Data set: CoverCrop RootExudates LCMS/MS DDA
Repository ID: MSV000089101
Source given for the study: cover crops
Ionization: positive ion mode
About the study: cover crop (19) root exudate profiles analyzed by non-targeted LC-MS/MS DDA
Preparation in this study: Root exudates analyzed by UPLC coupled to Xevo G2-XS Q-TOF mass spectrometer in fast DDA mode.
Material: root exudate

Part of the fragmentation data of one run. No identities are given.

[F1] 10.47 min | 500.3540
strong (>30%): 301.190
medium (5-30%): 189.102 278.183 302.197 318.693 359.790 379.161 379.186 440.350 459.381

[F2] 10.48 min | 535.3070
strong (>30%): 203.094 277.194 311.158 349.218 366.147 393.138 474.168 495.330 517.226 520.307

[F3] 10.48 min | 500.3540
strong (>30%): 301.189
medium (5-30%): 302.188 385.186 440.356 441.360
weak (<5%): 443.308

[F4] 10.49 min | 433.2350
strong (>30%): 148.120 211.112 253.118 271.134 277.151 281.200 313.292 341.224 375.287 433.233

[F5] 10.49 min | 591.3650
strong (>30%): 123.095 150.092 154.126 184.028 229.204 273.183 278.213 368.163 400.724 406.197

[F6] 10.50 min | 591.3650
strong (>30%): 142.094 207.098 267.171 365.226 419.303 457.258 510.316 519.230 532.381 534.488

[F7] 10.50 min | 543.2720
strong (>30%): 461.103 463.253 463.270 464.255 497.412 500.458
medium (5-30%): 187.138 249.131 415.261 497.384

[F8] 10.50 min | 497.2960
strong (>30%): 97.069 98.109 186.138 189.096 203.178 413.270 456.386 468.208 484.183 489.096

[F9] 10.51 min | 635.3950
strong (>30%): 133.102 229.803 347.271 399.372 446.789 455.265 458.710 495.332 531.157 600.340

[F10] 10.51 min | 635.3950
strong (>30%): 149.101 183.060 187.072 248.207 275.189 357.192 466.170 534.878 617.390 618.422

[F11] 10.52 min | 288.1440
strong (>30%): 196.114
medium (5-30%): 91.053 103.042 119.088 197.111 197.121 229.189
weak (<5%): 134.100 181.100 231.106

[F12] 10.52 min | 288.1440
strong (>30%): 196.114
medium (5-30%): 91.052 91.058 119.083 119.089 134.103 161.090 168.100 197.113 233.149

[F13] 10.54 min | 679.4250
strong (>30%): 153.087 163.086 335.787 401.774 429.991 487.106 601.332 621.347 639.016 656.384

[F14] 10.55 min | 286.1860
strong (>30%): 118.066 158.097 268.210
medium (5-30%): 122.065 130.069 159.103 168.081 170.102 184.117 242.191

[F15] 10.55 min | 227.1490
strong (>30%): 91.054 100.958 105.071 117.075 128.062 129.072 141.069 143.087 157.107
medium (5-30%): 171.116

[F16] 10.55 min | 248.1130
strong (>30%): 155.072 156.078 170.101
medium (5-30%): 128.063 130.067 141.064 143.083 165.920 205.100 233.116

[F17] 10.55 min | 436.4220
strong (>30%): 240.272 322.344 322.357 323.350
medium (5-30%): 149.137 190.181 225.051 294.325 336.366 354.159

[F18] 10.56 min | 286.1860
strong (>30%): 118.067 158.098 268.208
medium (5-30%): 130.064 131.074 144.081 159.107 182.099 184.109 232.171

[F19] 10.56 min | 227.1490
strong (>30%): 91.055 117.068 128.059 129.066 129.073 142.079 143.085 143.092 157.106 171.118

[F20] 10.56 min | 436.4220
strong (>30%): 240.269 322.345 322.361
medium (5-30%): 211.149 241.270 255.061 336.371 354.310 381.298 395.247

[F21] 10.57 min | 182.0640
strong (>30%): 59.935 100.958 167.071 180.082
medium (5-30%): 57.939 98.963 100.949 152.065 167.079 168.078

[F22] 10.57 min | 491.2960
strong (>30%): 89.064 98.961 102.090 111.119 200.062 224.153 409.274 410.126 410.157 412.204

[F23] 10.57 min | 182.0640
strong (>30%): 100.958
medium (5-30%): 59.932 90.049 98.965 100.929 140.048 141.061 167.079 168.074 180.082

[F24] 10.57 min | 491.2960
strong (>30%): 80.957 135.086 149.143 281.173 410.127 417.317 431.273 431.774 439.255 491.290

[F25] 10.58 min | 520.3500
strong (>30%): 247.059 247.112 339.214 354.686 367.112 397.137 398.144 438.165 477.300 478.347

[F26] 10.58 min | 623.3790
strong (>30%): 623.380
medium (5-30%): 107.973 149.142 213.025 221.116 265.098 411.220 480.265 542.980 577.363

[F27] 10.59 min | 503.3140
strong (>30%): 90.980 165.137 263.203 272.190 278.166 335.803 380.164 416.327 463.318 485.329

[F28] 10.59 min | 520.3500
strong (>30%): 111.048 133.085 281.181 321.223 350.381 399.122 477.303 479.313 498.789 498.807

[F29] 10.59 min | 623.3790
strong (>30%): 89.065 147.085 201.137 221.144 358.261 427.386 533.338 571.405 577.383 605.512

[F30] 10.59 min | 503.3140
strong (>30%): 107.089 135.116 209.084 264.992 291.169 432.306 457.278 460.346 463.303 463.333

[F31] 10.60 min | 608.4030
strong (>30%): 467.374
medium (5-30%): 109.105 468.373 590.396
weak (<5%): 121.079

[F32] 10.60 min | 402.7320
strong (>30%): 119.088 122.074 165.091 165.163 186.093 277.215 362.221 363.180 366.416 367.423

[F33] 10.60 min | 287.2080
strong (>30%): 97.102 121.103 131.084 158.118 165.085 189.119 215.097 230.121 247.121 267.180

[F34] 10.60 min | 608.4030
strong (>30%): 467.376
medium (5-30%): 468.364 468.381 608.396
weak (<5%): 393.240

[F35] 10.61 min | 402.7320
strong (>30%): 73.026 89.063 145.098 149.033 223.047 255.136 261.148 280.983 363.171 386.308

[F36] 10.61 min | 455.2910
strong (>30%): 83.085 131.088 135.045 147.117 201.165
medium (5-30%): 107.047 109.067 165.132 271.170 414.247

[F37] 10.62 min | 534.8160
strong (>30%): 493.332 495.300 495.319
medium (5-30%): 78.966 352.247 364.396 473.374 480.322 494.259 507.021

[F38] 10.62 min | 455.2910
strong (>30%): 83.085 97.102 109.066 135.046 413.206 414.192 437.303 455.292
medium (5-30%): 107.053 271.168

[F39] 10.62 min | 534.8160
strong (>30%): 495.311
medium (5-30%): 109.106 335.208 336.178 477.323
weak (<5%): 227.129 228.149 467.250

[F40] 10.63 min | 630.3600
strong (>30%): 489.352 587.335 630.366
medium (5-30%): 299.257 490.358 490.377 507.362 587.373 588.337 612.375

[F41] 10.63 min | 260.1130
strong (>30%): 245.121 246.123
medium (5-30%): 105.072 109.070 111.048 187.077 215.187 231.117 237.109 246.046

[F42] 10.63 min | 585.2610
strong (>30%): 539.275 540.276
medium (5-30%): 295.209 449.317 462.219 539.201 540.297 549.385 562.207
weak (<5%): 466.236

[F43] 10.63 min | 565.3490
strong (>30%): 442.800 565.354
medium (5-30%): 115.079 243.132 323.211 385.191 385.238 436.864 524.211 525.371

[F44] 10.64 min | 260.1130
strong (>30%): 244.107 245.115 245.125
medium (5-30%): 99.049 111.047 118.918 148.085 159.115 197.091 246.122

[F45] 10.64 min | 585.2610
strong (>30%): 539.270 540.280
medium (5-30%): 192.148 262.145 293.869 314.192 375.152 539.299 556.864 571.676

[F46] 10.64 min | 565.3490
strong (>30%): 139.078 293.172 344.173 389.115 441.806 442.805 483.083 525.323 527.308 542.336

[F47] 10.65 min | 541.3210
strong (>30%): 117.090 175.138 313.279 334.245 341.318 378.235 441.796 453.298 460.209 488.287

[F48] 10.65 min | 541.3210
strong (>30%): 378.230 460.202 510.322 541.327
medium (5-30%): 115.077 228.237 287.116 378.220 436.285 534.638

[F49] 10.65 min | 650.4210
strong (>30%): 184.075
medium (5-30%): 650.424

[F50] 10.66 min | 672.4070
strong (>30%): 489.361 613.343 613.371 614.356
medium (5-30%): 268.152 396.167 489.338 490.351 510.364 642.434

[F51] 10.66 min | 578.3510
strong (>30%): 120.050 461.310 481.353 543.333
medium (5-30%): 153.101 267.129 289.177 299.127 519.393 549.859

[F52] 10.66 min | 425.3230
strong (>30%): 385.177
medium (5-30%): 81.072 138.102 170.092 327.260 385.153 385.200 385.263 408.315 409.191

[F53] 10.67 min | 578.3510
strong (>30%): 175.135 210.127 225.112 290.288 331.165 346.334 387.152 396.940 455.961 537.243

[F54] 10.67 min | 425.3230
strong (>30%): 385.170 385.186
medium (5-30%): 59.049 91.053 95.094 177.135 273.233 385.217 386.184 407.331

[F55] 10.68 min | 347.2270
strong (>30%): 109.070 123.085 147.120 159.118 177.131 179.147 193.121 249.200 255.223 273.202

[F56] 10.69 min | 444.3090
strong (>30%): 110.060 119.082 122.930 220.113 283.189 363.041 366.237 400.241 400.360 427.295

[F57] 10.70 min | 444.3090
strong (>30%): 249.166 310.312 385.182 402.221 403.281 403.324 404.226 427.302
medium (5-30%): 127.085 200.966

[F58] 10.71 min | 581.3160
strong (>30%): 275.150 302.245 413.156 435.260 435.273 449.302 450.288 504.180 504.276 513.146

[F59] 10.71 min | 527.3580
strong (>30%): 116.109 174.097 301.200 364.260 392.906 413.137 487.310 487.339 487.371 509.341

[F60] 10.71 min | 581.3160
strong (>30%): 282.111 343.235 397.366 419.317 435.271 436.279 436.297 453.299 475.260 499.274
